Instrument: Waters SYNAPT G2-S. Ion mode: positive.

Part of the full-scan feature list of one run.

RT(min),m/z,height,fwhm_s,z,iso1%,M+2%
1.48,178.087,3.0e3,6,-,-,-
1.48,384.186,2.8e3,4,-,-,-
1.48,100.076,2.0e3,4,-,-,-
1.48,241.119,1.9e3,9,-,-,-
1.48,139.039,1.7e3,10,-,-,-
1.48,324.156,1.4e3,16,-,-,-
1.48,257.061,1.3e3,6,-,-,-
1.48,132.080,1.1e3,5,-,-,-
1.48,273.109,9.7e2,6,-,-,-
1.48,275.072,8.5e2,6,-,-,-
1.48,354.166,7.7e2,12,-,-,-
1.50,196.097,6.6e3,4,-,-,-
1.50,268.118,6.5e3,3,-,-,-
1.50,183.065,6.3e3,5,-,-,-
1.50,225.123,6.2e3,6,-,-,-
1.50,309.144,6.1e3,6,-,-,-
1.50,165.055,5.4e3,10,-,-,-
1.50,124.076,4.7e3,5,-,-,-
1.50,313.139,4.4e3,7,-,-,-
1.50,257.149,2.9e3,6,-,-,-
1.50,176.071,2.4e3,10,-,-,-
1.50,353.137,2.0e3,8,-,-,-
1.50,360.195,1.2e3,6,-,-,-
1.50,179.118,1.0e3,25,-,-,-
1.50,205.051,9.2e2,7,-,-,-
1.52,136.076,5.9e3,7,-,-,-
1.52,170.081,4.9e3,6,-,-,-
1.52,183.077,4.5e3,4,-,-,-
1.52,340.186,3.3e3,5,-,-,-
1.52,272.124,3.1e3,4,-,-,-
1.52,199.144,2.9e3,4,-,-,-
1.52,249.125,2.5e3,4,-,-,-
1.52,326.171,2.5e3,6,-,-,-
1.52,138.091,2.3e3,8,-,-,-
1.52,240.087,2.1e3,10,-,-,-
1.52,247.111,2.1e3,5,-,-,-
1.52,137.071,1.5e3,6,-,-,-
1.52,206.082,1.3e3,31,-,-,-
1.52,236.129,1.1e3,9,-,-,-
1.52,175.087,5.6e2,7,-,-,-
1.52,417.188,5.4e2,5,-,-,-
1.53,121.029,7.1e3,3,-,-,-
1.53,167.082,6.8e3,4,-,-,-
1.53,336.155,5.9e3,4,-,-,-
1.53,251.139,5.2e3,5,-,-,-
1.53,295.127,4.4e3,6,-,-,-
1.53,154.086,4.4e3,5,-,-,-
1.53,296.161,4.3e3,5,-,-,-
1.53,180.102,3.3e3,4,-,-,-
1.53,295.165,3.2e3,11,-,-,-
1.53,282.180,2.4e3,7,-,-,-
1.53,238.107,2.3e3,6,-,-,-
1.53,165.102,2.0e3,12,-,-,-
1.53,193.098,2.0e3,5,-,-,-
1.53,194.081,1.6e3,14,-,-,-
1.53,140.046,1.5e3,5,-,-,-
1.53,139.087,1.3e3,9,-,-,-
1.53,293.150,1.2e3,10,-,-,-
1.55,151.086,4.9e3,7,-,-,-
1.55,175.123,4.5e3,3,-,-,-
1.55,126.055,4.4e3,9,-,-,-
1.55,327.069,4.3e3,4,-,-,-
1.55,364.140,2.7e3,4,-,-,-
1.55,101.060,1.6e3,11,-,-,-
1.55,173.128,1.3e3,9,-,-,-
1.57,197.092,5.1e3,9,-,-,-
1.57,315.155,3.7e3,5,-,-,-
1.57,263.139,3.0e3,3,-,-,-
1.57,179.081,2.9e3,3,-,-,-
1.57,154.098,2.8e3,5,-,-,-
1.57,168.065,2.6e3,4,-,-,-
1.57,266.103,2.1e3,3,-,-,-
1.57,292.166,2.0e3,8,-,-,-
1.57,176.107,1.4e3,7,-,-,-
1.57,166.051,9.8e2,10,-,-,-
1.57,235.144,7.5e2,12,-,-,-
1.59,197.128,4.3e3,7,-,-,-
1.59,229.118,3.6e3,26,-,-,-
1.59,224.128,3.5e3,3,-,-,-
1.59,196.061,2.4e3,3,-,-,-
1.59,282.098,2.4e3,6,-,-,-
1.59,296.197,1.5e3,10,-,-,-
1.59,228.124,1.1e3,6,-,-,-
1.59,222.113,1.1e3,18,-,-,-
1.59,326.208,1.1e3,8,-,-,-
1.59,321.145,8.9e2,11,-,-,-
1.59,274.072,8.0e2,7,-,-,-
1.60,132.102,6.8e3,7,-,-,-
1.60,174.058,5.4e3,3,-,-,-
1.60,306.144,4.4e3,5,-,-,-
1.60,240.135,4.4e3,7,-,-,-
1.60,165.093,2.9e3,8,-,-,-
1.60,208.060,2.8e3,4,-,-,-
1.60,241.071,2.7e3,3,-,-,-
1.60,177.055,2.7e3,7,-,-,-
1.60,277.154,2.6e3,7,-,-,-
1.60,164.107,1.8e3,6,-,-,-
1.60,335.165,1.7e3,7,-,-,-
1.60,339.157,1.7e3,14,-,-,-
1.60,181.050,1.6e3,7,-,-,-
1.60,195.065,1.5e3,3,-,-,-
1.60,266.139,1.1e3,10,-,-,-
1.62,286.139,7.2e3,6,-,-,-
1.62,236.092,7.0e3,7,-,-,-
1.62,206.118,6.3e3,5,-,-,-
1.62,255.134,6.3e3,5,-,-,-
1.62,383.151,4.3e3,6,-,-,-
1.62,118.065,4.0e3,7,-,-,-
1.62,237.123,3.0e3,6,-,-,-
1.62,186.112,2.9e3,7,-,-,-
1.62,223.144,2.6e3,9,-,-,-
1.62,329.171,1.5e3,10,-,-,-
1.62,164.037,1.5e3,23,-,-,-
1.65,313.139,5.3e3,6,-,-,-
1.65,151.039,5.3e3,5,-,-,-
1.65,130.050,4.4e3,5,-,-,-
1.65,318.166,3.7e3,9,-,-,-
1.65,226.070,3.0e3,5,-,-,-
1.65,187.073,2.1e3,9,-,-,-
1.65,228.135,9.3e2,7,-,-,-
1.65,227.104,7.6e2,8,-,-,-
1.65,248.092,6.2e2,15,-,-,-
1.67,253.155,6.4e3,5,-,-,-
1.67,155.070,5.3e3,5,-,-,-
1.67,219.115,4.2e3,5,-,-,-
1.67,261.145,4.0e3,9,-,-,-
1.67,198.076,3.7e3,9,-,-,-
1.67,239.139,3.6e3,5,-,-,-
1.67,123.044,3.3e3,4,-,-,-
1.67,250.144,3.0e3,7,-,-,-
1.67,178.086,3.0e3,6,-,-,-
1.67,110.060,2.8e3,9,-,-,-
1.67,277.118,2.7e3,11,-,-,-
1.67,241.154,2.4e3,11,-,-,-
1.67,125.060,1.2e3,9,-,-,-
1.67,309.181,1.1e3,7,-,-,-
1.67,314.159,1.1e3,7,-,-,-
1.67,246.077,1.0e3,11,-,-,-
1.67,252.086,9.9e2,16,-,-,-
1.67,391.206,7.3e2,7,-,-,-
1.67,239.092,7.3e2,9,-,-,-
1.68,196.097,5.2e3,4,-,-,-
1.68,152.071,4.6e3,5,-,-,-
1.68,207.113,3.0e3,4,-,-,-
1.68,168.102,2.3e3,4,-,-,-
1.68,268.135,1.0e3,4,-,-,-
1.70,214.144,6.6e3,9,-,-,-
1.70,244.154,5.7e3,7,-,-,-
1.70,623.123,4.7e3,8,-,-,-
1.70,310.146,2.9e3,7,-,-,-
1.70,310.212,2.7e3,4,-,-,-
1.70,183.113,2.2e3,3,-,-,-
1.70,224.091,1.8e3,25,-,-,-
1.70,323.160,1.6e3,8,-,-,-
1.70,252.160,1.5e3,9,-,-,-
1.70,258.133,1.0e3,6,-,-,-
1.70,130.086,9.9e2,10,-,-,-
1.72,116.050,4.7e3,5,-,-,-
1.72,401.238,4.6e3,4,-,-,-
1.72,220.063,2.8e3,6,-,-,-
1.72,401.180,1.5e3,9,-,-,-
1.72,387.200,1.3e3,4,-,-,-
1.73,343.149,7.1e3,5,-,-,-
1.73,133.086,4.5e3,11,-,-,-
1.73,223.097,4.1e3,5,-,-,-
1.73,241.106,3.4e3,6,-,-,-
1.73,272.094,3.3e3,6,-,-,-
1.73,208.060,3.0e3,6,-,-,-
1.73,177.112,2.8e3,13,-,-,-
1.73,232.097,2.2e3,5,-,-,-
1.73,317.120,2.0e3,5,-,-,-
1.73,360.202,1.7e3,7,-,-,-
1.73,193.049,8.0e2,4,-,-,-
1.75,121.065,3.3e3,10,-,-,-
1.75,273.076,1.9e3,8,-,-,-
1.75,209.081,8.5e2,14,-,-,-
1.75,212.128,8.1e2,10,-,-,-
1.75,139.075,6.2e2,8,-,-,-
1.77,146.060,5.9e3,4,-,-,-
1.77,241.086,5.4e3,5,-,-,-
1.77,149.060,3.5e3,5,-,-,-
1.77,202.107,3.5e3,3,-,-,-
1.77,274.111,2.5e3,7,-,-,-
1.77,216.123,2.1e3,6,-,-,-
1.77,250.110,2.1e3,3,-,-,-
1.77,415.159,1.8e3,4,-,-,-
1.77,192.066,1.7e3,8,-,-,-
1.77,128.107,1.5e3,13,-,-,-
1.77,133.065,9.9e2,23,-,-,-
1.79,332.134,6.2e3,6,-,-,-
1.79,153.055,5.8e3,4,-,-,-
1.79,283.165,4.3e3,4,-,-,-
1.79,445.264,3.8e3,4,-,-,-
1.79,156.102,3.7e3,4,-,-,-
1.79,222.076,1.9e3,5,-,-,-
1.79,237.160,1.7e3,4,-,-,-
1.79,200.128,1.5e3,5,-,-,-
1.80,254.102,6.3e3,4,-,-,-
1.80,265.155,5.7e3,4,-,-,-
1.80,180.102,3.6e3,5,-,-,-
